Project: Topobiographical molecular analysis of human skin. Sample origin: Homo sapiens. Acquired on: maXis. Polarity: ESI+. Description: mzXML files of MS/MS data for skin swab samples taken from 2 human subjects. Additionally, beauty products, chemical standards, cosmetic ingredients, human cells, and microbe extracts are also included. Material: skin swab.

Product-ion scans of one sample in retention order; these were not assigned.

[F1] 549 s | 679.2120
142.116:5 283.261:17 284.267:5 337.102:55 338.106:15 340.237:4 365.134:100 366.138:26 367.142:5 663.445:5 676.601:10 677.600:7

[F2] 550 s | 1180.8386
221.180:4 309.278:100 310.279:35 311.273:6 312.315:4 337.314:5 365.129:9 1071.550:5

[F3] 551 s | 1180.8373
107.070:5 111.083:4 115.075:4 161.132:4 309.278:100 310.279:34 337.106:7 365.130:6 617.312:4 956.781:4

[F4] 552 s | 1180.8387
121.097:5 309.277:100 310.281:21 311.278:4 312.304:4 337.096:5 365.132:6

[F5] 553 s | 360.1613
105.031:22 106.036:5 163.074:100 164.076:11

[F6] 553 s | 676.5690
163.073:6 243.169:4 269.720:4 283.259:26 284.263:9 337.102:37 338.108:9 343.152:8 365.134:100 366.138:30

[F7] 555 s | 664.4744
100.076:38 115.111:57 117.088:38 141.112:56 173.151:56 213.184:49 225.168:36 261.105:39 277.210:41 289.230:38 301.231:36 321.106:38 328.261:51 332.152:38 335.909:39 337.105:62 365.131:100 365.210:41 366.137:36 466.385:38 469.362:36 551.421:36 655.993:74 656.499:97 658.986:38 661.440:38 661.491:39 662.470:75

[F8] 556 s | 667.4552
115.112:12 117.089:6 173.150:14 226.189:8 232.182:9 233.168:6 238.170:6 270.720:8 337.100:10 349.211:8 365.133:10 366.145:6 373.267:7 392.842:7 427.302:11 430.278:7 543.369:10 572.896:7 615.479:10 655.995:25 656.499:8 657.000:9 657.478:8 658.974:7 664.507:68 665.010:100 665.446:13 665.508:32

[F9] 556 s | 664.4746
115.110:73 117.090:62 141.111:28 155.134:17 159.140:26 173.153:87 175.133:22 231.196:41 233.171:31 269.718:48 283.250:17 299.244:16 337.099:38 347.274:22 350.215:16 365.134:31 387.274:24 463.368:16 470.761:17 498.847:17 539.414:16 594.782:16 655.995:100 656.500:69 656.998:19 658.489:28 661.977:17 662.450:23

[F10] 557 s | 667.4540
115.111:6 117.091:6 173.152:25 175.133:5 233.172:13 248.096:4 311.223:4 313.232:4 337.113:6 365.129:5 656.000:8 656.501:10 657.002:5 658.982:4 664.269:4 664.509:100 665.013:64 665.514:48

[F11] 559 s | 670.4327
117.089:5 214.154:6 330.242:6 337.104:4 343.154:5 365.136:9 429.279:5 658.977:4 659.469:6 666.986:100 667.490:78 667.911:5 667.989:52 668.496:11 668.633:4

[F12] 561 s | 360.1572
105.032:49 106.035:9 163.074:100 164.077:18

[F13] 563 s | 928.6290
115.110:24 117.089:17 118.097:11 159.136:11 173.153:49 174.139:11 175.131:18 185.134:10 210.150:9 231.193:15 232.197:16 233.171:12 297.275:11 300.063:10 311.306:11 337.104:22 349.247:9 365.136:21 385.790:9 407.819:9 565.526:9 614.785:9 757.612:10 925.548:14 925.700:89 925.812:11 926.200:100 926.704:69

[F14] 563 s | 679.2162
283.259:7 327.077:4 337.103:59 338.106:17 365.134:100 366.137:29

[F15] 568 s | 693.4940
115.110:35 117.090:48 142.109:32 173.150:73 197.078:35 212.174:35 269.719:40 272.204:35 281.172:35 310.213:35 337.102:53 338.106:41 350.240:39 351.125:59 353.075:45 353.261:32 354.083:33 365.133:100 369.798:33 381.103:60 383.114:33 436.386:32 497.839:32 685.015:32 685.512:37 690.526:76 691.446:60 691.511:61

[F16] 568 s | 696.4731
101.094:14 121.099:10 157.084:9 163.075:11 175.137:9 203.161:11 209.117:12 242.850:9 249.209:12 260.122:10 272.187:10 287.155:10 313.204:14 321.231:10 337.101:17 356.789:9 366.132:13 407.296:10 606.368:11 680.445:13 686.010:18 688.054:14 690.538:11 693.527:100 693.928:11 694.029:69 694.532:33 694.876:10

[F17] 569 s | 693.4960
99.080:55 115.112:84 116.117:32 117.093:67 159.135:45 171.020:34 173.151:100 231.190:71 233.170:57 299.243:38 301.711:32 337.102:71 351.206:36 365.127:53 379.244:30 381.101:37 382.115:32 417.268:30 478.808:33 661.437:32 680.449:55 685.020:49 685.513:36 686.012:30 687.028:32 687.492:38 689.547:47 690.414:36

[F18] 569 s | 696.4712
99.080:6 117.089:14 173.154:15 231.199:6 233.174:7 261.204:7 269.714:7 289.234:6 337.100:9 339.325:7 365.142:9 382.111:10 414.822:7 487.355:6 503.360:6 511.268:6 549.352:6 567.326:11 679.439:9 680.453:7 685.016:9 685.520:10 687.022:7 693.530:85 693.651:10 694.032:100 694.165:6 694.531:57

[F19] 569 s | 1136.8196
245.229:8 308.050:5 309.277:100 310.277:28 335.293:12 337.094:8 353.304:8 354.303:8 381.101:4 396.309:4 441.360:5 485.382:5 603.498:5 723.252:4 756.434:5 898.460:5 909.801:6 1134.815:4

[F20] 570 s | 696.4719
115.109:7 173.152:10 231.194:4 233.172:8 685.014:5 685.521:11 686.519:4 693.531:100 694.033:61 694.534:50

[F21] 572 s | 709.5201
365.134:100 366.137:34 367.143:7 707.576:12

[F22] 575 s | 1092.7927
93.066:7 109.103:6 111.074:6 111.114:6 155.099:7 157.101:7 173.149:8 177.111:8 221.019:6 247.246:7 265.256:6 281.242:6 309.277:100 310.278:26 311.277:11 315.216:6 319.214:6 323.201:6 337.094:9 353.293:7 365.145:6 395.371:6 468.892:8 550.412:6 688.507:6 935.227:6 953.250:6 1090.775:8

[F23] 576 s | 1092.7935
121.099:4 123.114:5 210.193:4 261.102:5 309.277:100 310.279:35 311.283:6 331.189:4 365.141:4 507.329:4 527.320:4 558.273:4 926.676:4

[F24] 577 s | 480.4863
102.091:20 106.995:20 116.053:20 117.105:23 121.067:25 131.084:21 132.055:23 141.113:100 145.061:20 223.884:22 228.227:20 240.169:24 241.159:77 256.262:49 257.267:21 297.220:55 337.109:21 341.828:22 349.215:40 350.226:37 351.220:25 365.146:23 379.288:25 435.361:29 441.022:27 441.291:39 477.456:21 478.310:31

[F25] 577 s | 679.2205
283.260:5 337.102:48 338.105:12 365.134:100 366.137:30

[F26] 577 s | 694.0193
115.110:33 117.091:44 134.117:23 173.151:100 185.137:26 189.145:34 214.154:58 231.192:88 233.173:69 243.173:42 250.196:24 269.716:84 270.220:42 272.197:37 289.238:27 290.241:29 291.213:36 298.738:25 299.233:30 301.219:26 347.274:32 353.073:20 365.133:25 429.276:23 513.379:20 685.041:30 686.028:21 687.485:22

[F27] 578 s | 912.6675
115.110:31 117.090:64 173.117:40 173.152:100 175.128:49 232.103:33 233.173:33 240.218:36 247.184:46 303.896:30 323.290:76 325.289:33 337.102:56 339.317:31 365.133:77 367.131:30 370.281:30 379.291:36 381.334:33 407.301:53 429.273:47 569.418:37 573.468:30 719.552:30 909.683:33 909.799:40 909.970:31 910.705:74

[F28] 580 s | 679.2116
283.261:8 337.104:53 338.108:19 365.134:100 366.138:20 367.142:7 663.452:4 676.603:5 677.618:4

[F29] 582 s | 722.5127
115.110:52 117.090:66 173.153:51 174.145:35 175.133:55 191.904:34 210.120:30 262.198:38 283.259:40 299.057:30 337.100:38 342.246:33 366.132:51 381.102:41 405.316:44 424.321:32 456.316:48 685.428:33 700.312:30 705.480:29 714.032:61 714.541:40 715.041:43 719.545:51 719.844:30 719.879:49 720.220:100 720.529:98

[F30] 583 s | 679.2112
337.102:54 338.106:12 365.133:100 366.136:27 367.138:5 676.607:4

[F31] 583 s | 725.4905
115.110:9 149.063:7 159.134:5 173.152:15 175.131:6 205.110:6 231.191:9 233.171:7 269.732:7 281.246:7 298.741:5 337.100:15 338.104:7 365.130:10 366.138:7 381.115:7 382.107:5 504.364:7 686.439:7 714.036:12 722.200:9 722.315:6 722.550:100 722.910:7 723.052:100 723.189:6 723.311:5 723.555:42

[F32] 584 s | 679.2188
337.102:57 338.107:7 365.134:100 366.138:37

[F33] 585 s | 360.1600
105.032:28 163.074:100 164.077:23

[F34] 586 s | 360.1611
105.032:22 163.074:100 164.076:14

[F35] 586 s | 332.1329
105.033:38 106.035:7 107.084:4 113.913:4 143.107:5 149.059:100 150.058:15 161.134:4 162.908:4 175.035:4 185.076:4 209.112:5 217.080:5 223.064:4 295.189:5 330.203:5

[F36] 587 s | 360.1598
105.032:26 163.074:100 164.078:10

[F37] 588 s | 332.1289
105.030:49 106.034:7 126.032:8 132.987:9 135.114:5 149.058:100 150.063:31 163.073:9 184.889:8 306.885:7

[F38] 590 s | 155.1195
109.099:58 112.085:100 113.085:40 126.100:44

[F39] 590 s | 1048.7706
132.984:8 149.129:9 189.163:9 199.029:8 226.948:8 295.244:8 302.842:8 307.074:11 309.278:100 310.280:35 323.209:8 330.745:8 337.103:7 338.106:7 357.012:10 365.139:7 367.334:8 371.158:10 449.164:9 494.877:12 537.399:9 544.863:9 728.546:10 734.634:8 748.488:8 808.618:9 952.989:10 999.791:10

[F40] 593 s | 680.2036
117.092:5 123.112:5 157.084:4 189.002:4 252.955:4 268.968:6 270.979:4 298.951:5 305.921:4 306.899:7 337.103:46 338.104:22 339.109:7 341.856:5 365.134:100 366.135:28 366.191:6 367.137:7 505.396:4 516.785:4 533.400:5 534.323:5 568.370:4 591.775:4 651.474:4 663.447:6 669.367:5

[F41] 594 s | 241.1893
95.086:51 97.996:55 106.035:53 114.957:45 118.971:45 121.064:55 137.887:45 141.109:45 142.973:49 159.076:47 168.952:47 174.065:53 174.899:47 197.048:57 198.137:47 198.950:47 216.976:49 219.196:62 220.996:47 222.017:47 223.114:55 225.177:49 225.867:53 227.135:51 231.071:47 238.950:47 239.091:100 239.163:53

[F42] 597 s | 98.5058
79.824:49 88.508:56 89.506:100 90.502:58

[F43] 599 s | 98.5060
90.004:100
